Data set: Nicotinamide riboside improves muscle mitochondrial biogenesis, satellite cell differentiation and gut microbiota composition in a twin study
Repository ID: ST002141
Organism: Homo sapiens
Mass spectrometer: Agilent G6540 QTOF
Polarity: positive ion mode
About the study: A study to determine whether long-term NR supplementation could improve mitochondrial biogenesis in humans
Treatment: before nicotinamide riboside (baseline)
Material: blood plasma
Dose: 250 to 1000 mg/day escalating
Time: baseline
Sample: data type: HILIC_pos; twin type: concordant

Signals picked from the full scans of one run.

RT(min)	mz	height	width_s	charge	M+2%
1.41	280.155	5.2e3	4	1	-
1.42	520.340	3.2e6	3	1	-
1.42	1039.672	2.3e5	3	1	-
1.42	1029.686	2.1e4	4	1	-
1.42	502.328	4.0e3	4	1	-
1.42	1105.604	2.6e3	2	1	-
1.43	508.340	2.8e4	2	1	-
1.43	1005.686	1.3e4	3	1	17
1.43	1037.653	1.2e4	5	1	-
1.43	1534.998	5.2e3	2	1	54
1.43	1027.684	3.6e3	3	-	-
1.43	1080.599	2.5e3	4	-	-
1.44	1015.671	4.9e5	4	1	29
1.44	1510.998	9.4e3	3	1	41
1.45	496.339	6.6e6	4	1	4
1.45	991.671	8.7e5	3	1	16
1.45	508.371	3.1e4	4	1	-
1.45	184.073	2.6e4	7	1	-
1.45	1486.999	1.2e4	3	1	37
1.45	1003.689	8.3e3	5	1	-
1.45	125.000	5.7e3	7	-	-
1.45	166.063	2.9e3	7	-	-
1.46	478.328	1.0e4	5	1	-
1.47	518.324	9.5e4	4	1	-
1.47	1013.654	2.6e4	4	1	-
1.47	534.295	7.0e3	5	1	14
1.48	989.657	4.5e4	4	1	-
1.49	494.325	2.8e5	4	1	-
1.49	508.341	1.2e4	3	-	-
1.49	480.345	5.2e3	4	1	-
1.49	516.308	4.0e3	4	1	-
1.50	482.326	1.2e5	3	1	4
1.50	202.180	1.2e4	3	1	-
1.50	977.664	1.2e4	3	1	-
1.52	480.341	3.3e3	7	1	-
1.53	482.358	9.8e4	3	1	-
1.53	492.309	4.1e3	4	1	-
1.54	266.139	5.9e3	4	1	-
1.54	250.105	4.1e3	2	-	-
1.54	319.165	3.8e3	2	1	-
1.55	137.046	6.2e4	3	1	1
1.56	963.642	3.6e3	4	1	16
1.57	468.309	1.5e5	4	1	4
1.57	247.144	1.4e4	3	1	-
1.59	244.155	6.2e3	2	1	-
1.59	490.291	4.1e3	4	1	-
1.64	151.144	2.2e4	2	1	-
1.64	76.076	1.9e4	4	1	-
1.64	166.072	1.0e4	3	1	-
1.64	257.150	4.1e3	3	1	-
1.65	258.109	3.5e3	4	1	-
1.68	304.213	6.3e4	3	1	2
1.70	143.118	2.7e3	4	-	-
1.72	232.155	8.4e4	4	1	2
1.72	338.342	5.3e3	102	-	-
1.72	181.053	4.4e3	3	-	-
1.73	284.295	2.8e3	107	-	-
1.73	245.150	2.6e3	4	-	-
1.74	526.294	7.4e3	4	1	12
1.76	502.293	3.7e3	5	1	-
1.78	177.102	9.1e3	4	1	-
1.78	160.076	8.9e3	4	1	-
1.78	228.196	2.7e3	106	-	-
1.79	540.366	4.4e3	5	-	-
1.79	130.159	3.0e3	110	-	-
1.79	438.298	2.9e3	4	1	-
1.79	482.324	2.9e3	4	1	-
1.81	512.334	3.9e3	5	-	-
1.82	480.308	2.9e3	4	1	-
1.84	134.118	5.2e3	4	-	-
1.87	312.131	3.6e3	4	1	-
1.87	198.128	2.9e3	88	1	-
1.88	478.293	4.4e3	4	1	-
1.89	271.093	5.2e3	4	1	-
1.89	243.134	4.4e3	4	1	-
1.90	540.366	5.0e3	4	1	-
1.92	454.293	3.0e3	4	1	-
1.93	240.102	5.9e3	4	1	-
1.93	146.980	4.5e3	104	-	-
1.97	526.293	4.3e4	4	1	9
1.97	548.275	1.0e4	4	1	-
1.98	1051.577	2.8e3	4	1	33
2.01	502.293	2.5e4	4	1	-
2.01	352.165	2.6e3	5	1	-
2.02	524.275	5.7e3	4	1	-
2.04	512.335	2.8e4	7	1	6
2.05	482.325	1.3e4	4	1	6
2.05	504.306	5.9e3	5	1	-
2.05	350.326	2.6e3	109	-	-
2.09	480.309	1.6e4	4	1	-
2.09	500.277	1.0e4	8	1	-
2.09	522.260	3.0e3	4	1	-
2.10	265.119	6.3e4	4	1	3
2.10	287.100	2.6e4	4	1	2
2.10	309.156	9.7e3	5	1	-
2.10	303.075	3.9e3	5	1	-
2.10	551.213	3.1e3	4	1	-
2.10	130.049	2.7e3	4	-	-
2.16	478.293	2.7e4	4	1	-
2.19	144.102	3.4e3	4	-	-
2.21	454.293	1.9e4	4	1	4
2.22	476.275	7.3e3	4	1	-
2.24	130.061	3.1e3	4	-	-
2.25	160.133	1.1e5	4	1	1
2.26	218.139	7.7e4	4	1	1
2.28	680.340	2.7e3	5	1	-
2.40	137.071	2.3e4	4	1	-
2.45	408.368	2.6e3	109	-	-
2.56	276.182	4.4e3	4	1	-
2.57	160.133	3.7e3	4	1	-
2.73	682.357	2.8e3	5	1	-
2.77	224.129	3.1e3	5	-	-
2.80	144.982	8.6e3	104	-	-
2.82	158.117	4.0e3	5	1	-
2.83	627.534	3.4e3	6	1	14
2.84	121.051	8.8e3	104	-	-
2.84	922.010	3.4e3	106	-	-
2.87	103.955	2.8e3	103	-	-
3.01	310.311	3.9e3	108	-	-
3.06	118.086	5.0e3	98	-	-
3.13	84.911	5.1e3	4	-	-
3.13	86.908	2.6e3	4	-	-
3.21	144.102	3.2e3	6	-	-
3.22	204.124	2.0e6	6	1	1
3.23	145.050	6.3e3	5	-	-
3.23	85.028	5.3e3	6	1	-
3.29	242.079	8.2e3	4	1	9
3.30	81.988	3.5e3	9	-	-
3.30	1048.492	3.0e3	7	1	42
3.30	796.610	2.8e3	7	-	-
3.31	542.729	6.9e3	7	-	-
3.31	710.651	4.0e3	7	1	59
3.31	878.573	3.3e3	7	-	-
3.31	544.727	3.1e3	7	-	-
3.31	794.611	3.1e3	7	-	-
3.31	964.533	2.9e3	7	1	31
3.31	880.570	2.6e3	7	-	-
3.32	626.691	3.6e3	7	-	-
3.34	122.924	4.8e4	5	1	18
3.34	290.847	2.0e4	7	1	27
3.34	206.886	1.6e4	5	1	22
3.35	79.990	4.2e4	9	-	-
3.36	458.768	4.7e3	7	-	-
3.41	158.118	3.0e3	4	1	-
3.42	118.086	2.9e3	4	-	-
3.43	112.896	2.2e4	4	-	-
3.43	114.893	9.9e3	17	-	-
3.43	262.758	3.2e3	15	-	-
3.44	336.691	3.1e3	14	-	-
3.44	260.761	2.9e3	15	-	-
3.53	922.010	2.8e3	26	1	-
3.54	338.342	3.7e4	7	1	5
3.54	173.092	3.5e3	6	-	-
3.55	158.068	2.5e3	8	-	-
3.60	146.118	3.6e4	7	1	-
3.61	482.405	3.6e3	70	-	-
3.63	382.380	6.6e3	9	1	-
3.70	526.431	3.2e3	71	1	-
3.76	394.353	3.9e3	62	-	-
3.77	286.129	2.6e3	5	1	-
3.79	262.166	4.3e3	5	1	-
3.81	132.102	3.1e3	7	-	-
3.86	144.102	1.7e6	6	1	1
3.86	202.155	5.5e3	6	1	-
3.87	287.197	1.2e4	4	1	-
3.87	182.058	5.2e3	7	1	20
3.91	438.379	4.4e3	67	-	-
3.97	130.159	3.0e3	40	-	-
3.97	310.311	2.9e3	31	-	-
3.98	198.128	3.1e3	32	-	-
4.01	178.086	3.4e3	5	1	-
4.06	59.073	1.3e4	5	1	-
4.06	156.042	1.2e4	6	1	12
4.06	140.068	4.0e3	5	-	-
4.07	118.086	2.2e6	6	1	-
4.07	235.166	6.7e4	4	1	2
4.07	257.148	4.4e3	3	1	-
4.07	273.122	3.9e3	4	-	-
4.08	162.124	1.1e4	6	1	-
4.08	176.140	9.0e3	6	1	-
4.08	58.065	8.9e3	6	-	-
4.10	179.005	5.3e3	6	-	-
4.21	130.086	8.9e4	4	1	-
4.21	84.081	5.4e3	4	-	-
4.23	166.087	3.1e5	4	1	1
4.24	120.081	4.7e4	4	1	-
4.31	146.980	2.7e3	35	-	-
4.32	132.102	4.9e5	4	1	1
4.32	86.096	9.0e4	4	1	-
4.32	186.113	1.6e4	4	1	-
4.35	132.081	2.8e3	4	-	-
4.36	205.098	2.7e5	4	1	1
4.36	188.071	7.4e4	4	1	1
4.36	243.053	7.6e3	3	1	-
4.36	159.092	6.9e3	4	-	-
4.36	146.060	4.9e3	4	-	-
4.36	144.081	2.7e3	4	-	-
4.37	209.092	1.0e4	4	1	-
4.38	176.129	3.6e3	4	-	-
4.39	151.096	2.6e3	23	-	-
4.42	130.086	6.1e3	4	1	-
4.44	144.102	4.2e4	4	1	-
4.46	229.155	1.9e4	5	1	-
4.49	121.051	7.4e3	22	1	-
4.50	148.097	5.3e3	4	-	-
4.51	144.982	5.5e3	48	-	-
4.53	248.149	1.0e4	6	1	2
4.54	138.055	2.9e5	4	1	1
4.55	132.102	2.8e5	3	1	1
4.55	86.096	5.7e4	3	1	-
4.58	194.118	2.9e3	48	-	-
4.59	195.123	2.9e3	42	1	-
4.61	338.342	3.9e3	34	-	-
4.70	105.042	4.2e3	10	-	-
4.71	566.886	8.6e3	9	1	5
4.72	226.952	9.1e4	5	1	1
4.72	90.977	7.8e4	6	1	1
4.72	158.964	3.4e4	6	-	-
4.72	362.925	1.7e4	6	1	5
4.72	430.913	1.6e4	7	1	-
4.72	294.939	1.3e4	6	1	-
4.72	498.900	1.1e4	7	1	4
4.72	634.873	7.1e3	9	1	7
4.72	838.834	6.3e3	10	1	-
4.72	282.120	2.9e3	5	-	-
4.73	770.847	5.9e3	11	1	9
4.73	906.821	4.9e3	11	-	-
4.74	132.003	2.6e3	6	-	-
4.75	702.860	6.6e3	11	-	-
4.76	64.016	3.0e4	9	1	-
4.76	1110.782	4.1e3	10	1	12
4.76	1246.757	3.3e3	10	-	-
4.77	974.809	4.7e3	10	-	-
4.77	1042.797	4.4e3	11	-	-
4.78	1450.717	2.5e3	9	1	-
4.79	1314.744	3.2e3	10	1	-
4.79	1382.729	3.1e3	9	-	-
4.80	1178.769	3.8e3	10	1	-
4.87	161.128	3.1e3	6	-	-
4.89	150.058	9.8e3	3	1	-
4.90	160.097	2.3e4	4	1	-
4.90	182.079	7.8e3	3	-	-
4.94	144.982	5.3e3	15	-	-
4.97	203.139	6.5e3	4	1	-
4.97	438.378	2.6e3	113	-	-
4.98	146.980	2.9e3	14	-	-
5.03	280.987	2.6e3	4	-	-
5.05	403.009	6.0e3	3	-	-
5.05	212.999	5.9e3	4	-	-
5.05	593.017	2.7e3	2	-	-
5.05	783.028	2.6e3	2	-	-
5.05	259.005	2.5e3	3	-	-
5.12	118.086	1.6e5	3	1	1
5.12	72.081	4.1e4	3	1	-
5.13	162.113	3.4e6	3	1	1
5.13	323.218	3.4e3	3	-	-
5.14	116.071	3.3e5	3	1	-
5.14	70.065	3.1e4	3	1	-
5.14	184.095	1.3e4	3	-	-
5.14	160.035	7.4e3	3	1	-
5.14	138.053	5.2e3	3	-	-
5.22	130.086	3.5e3	3	-	-
5.23	229.155	1.3e4	7	1	-
5.28	195.122	3.4e3	65	1	-
5.32	430.160	2.7e3	18	1	-
5.33	182.081	9.7e4	3	1	1
5.33	204.062	3.3e4	2	1	1
5.33	165.055	1.0e4	4	1	-
5.33	136.076	8.8e3	3	-	-
5.33	220.036	6.9e3	3	-	-
5.33	226.045	5.1e3	3	-	-
5.40	123.085	4.2e3	21	-	-
5.40	385.120	3.3e3	12	1	-
5.40	151.096	2.5e3	97	-	-
5.42	144.102	2.8e3	4	-	-
5.43	383.115	9.8e4	13	-	-
5.43	198.097	7.2e3	14	-	-
5.44	194.118	5.4e3	89	-	-
5.45	205.057	4.3e3	11	-	-
5.46	360.323	8.2e3	16	-	-
5.47	384.119	1.3e4	14	-	-
5.49	173.092	3.5e3	3	-	-
5.53	203.053	3.1e5	12	1	-
5.53	219.027	2.2e4	13	-	-
5.54	141.066	1.6e4	4	1	-
5.58	169.986	4.4e3	5	-	-
5.59	126.022	9.4e3	3	-	-
5.59	398.033	3.7e3	2	-	-
5.59	316.982	2.5e3	3	-	-
5.60	104.071	8.4e3	15	-	-
5.60	420.014	3.1e3	3	-	-
5.60	278.125	2.7e3	2	-	-
5.67	224.128	8.6e3	4	1	-
5.67	64.016	6.7e3	3	-	-
5.67	226.951	3.1e3	3	-	-
5.68	217.155	3.6e3	3	-	-
5.71	122.081	1.3e5	5	1	-
5.71	104.071	8.0e3	5	1	-
5.71	231.146	2.8e3	2	-	-
5.76	203.139	4.0e3	2	-	-
5.78	132.077	4.6e5	2	1	-
5.78	263.147	2.9e4	2	-	-
5.78	154.059	8.6e3	2	-	-
5.82	212.103	5.5e3	3	-	-
5.84	122.081	7.8e4	5	1	-
5.84	90.055	5.7e4	3	1	-
5.85	217.130	1.1e4	3	-	-
5.86	189.123	5.2e3	2	-	-
5.89	198.087	2.6e3	3	-	-
5.90	129.066	1.5e5	2	1	1
5.90	83.061	5.7e3	3	-	-
5.91	118.061	1.4e4	3	1	-
5.99	120.065	5.9e4	3	-	-
5.99	74.060	8.8e3	2	-	-
5.99	102.055	4.7e3	3	-	-
6.03	175.108	7.5e3	3	-	-
6.09	134.081	5.0e3	3	-	-
6.11	76.039	7.2e3	3	-	-
6.16	152.037	2.8e3	3	-	-
6.17	269.125	4.0e3	3	-	-
6.31	147.076	6.4e5	4	1	1
6.31	130.050	1.5e5	4	1	1
6.31	169.058	2.4e4	3	-	-
6.31	84.044	7.8e3	4	-	-
6.31	185.032	5.1e3	3	1	-
6.31	101.070	4.4e3	4	-	-
6.31	191.113	3.4e3	3	-	-
6.31	229.118	3.4e3	5	1	-
6.31	191.041	3.1e3	4	-	-
6.31	410.049	2.7e3	4	-	-
6.31	342.062	2.6e3	2	-	-
6.31	492.125	2.5e3	2	-	-
6.36	106.050	3.2e3	3	-	-
6.37	122.081	1.8e4	38	-	-
6.37	190.119	2.8e3	2	-	-
6.38	188.177	4.1e3	3	1	-
6.41	258.111	3.7e4	3	1	2
6.41	133.061	2.7e4	3	1	-
6.41	368.999	4.2e3	20	-	-
6.42	315.080	1.6e4	6	1	3
6.42	715.009	3.2e3	9	1	-
6.42	479.070	2.7e3	3	-	-
6.44	293.098	1.2e5	4	1	2
6.44	347.017	3.0e4	7	1	3
6.44	693.026	1.1e4	6	1	7
6.44	692.020	8.7e3	7	-	-
6.44	1038.031	6.7e3	6	1	33
6.44	1037.027	3.8e3	6	-	-
6.44	160.060	3.1e3	4	-	-
6.45	346.010	1.3e4	7	-	-
6.45	1038.027	6.2e3	4	1	36
6.45	147.113	4.6e3	5	1	-
6.45	691.020	2.9e3	7	-	-
6.49	170.093	7.1e4	5	1	-
6.49	124.087	4.9e3	6	-	-
6.50	714.001	2.7e3	9	-	-
6.54	148.060	7.8e3	3	1	-
6.55	176.103	1.3e5	3	1	1
6.55	159.076	3.0e4	3	1	-
6.55	522.112	4.6e3	3	-	-
6.55	198.085	4.4e3	3	-	-
6.58	203.151	1.8e4	3	1	-
6.67	103.955	2.6e3	29	-	-
6.73	146.980	3.8e3	109	-	-
6.74	217.082	8.5e3	4	1	-
6.86	175.145	5.8e3	3	-	-
6.95	189.160	4.7e3	4	1	-
6.97	178.059	5.1e3	4	-	-
6.98	156.077	2.1e5	4	1	1
6.98	110.071	1.1e4	4	1	-
6.99	161.128	1.6e4	3	1	-
7.03	189.135	5.6e3	3	-	-
7.07	170.093	9.8e4	4	1	1
7.15	175.119	1.4e5	3	1	1
7.29	147.113	1.1e5	3	1	-
7.29	130.086	1.5e4	3	1	-
7.35	133.097	2.0e4	2	1	-
7.35	116.071	5.4e3	3	-	-
7.60	151.035	5.8e3	5	-	-
7.69	349.019	4.4e3	4	-	-
7.95	293.099	1.1e4	4	-	-
8.15	167.013	7.2e3	10	1	-
8.15	255.944	4.9e3	5	-	-
8.16	125.986	6.5e3	10	-	-
8.16	214.918	3.8e3	7	-	-
8.40	420.006	3.1e3	4	1	-
9.75	192.139	3.6e3	155	-	-
10.42	436.342	2.6e3	89	-	-
10.59	195.123	6.1e3	40	-	-
10.63	391.285	7.0e3	150	-	-
10.70	663.454	6.5e3	4	1	14
10.70	537.535	2.8e3	5	1	-
11.08	604.384	3.5e3	21	1	-
12.43	604.386	3.6e3	3	1	-
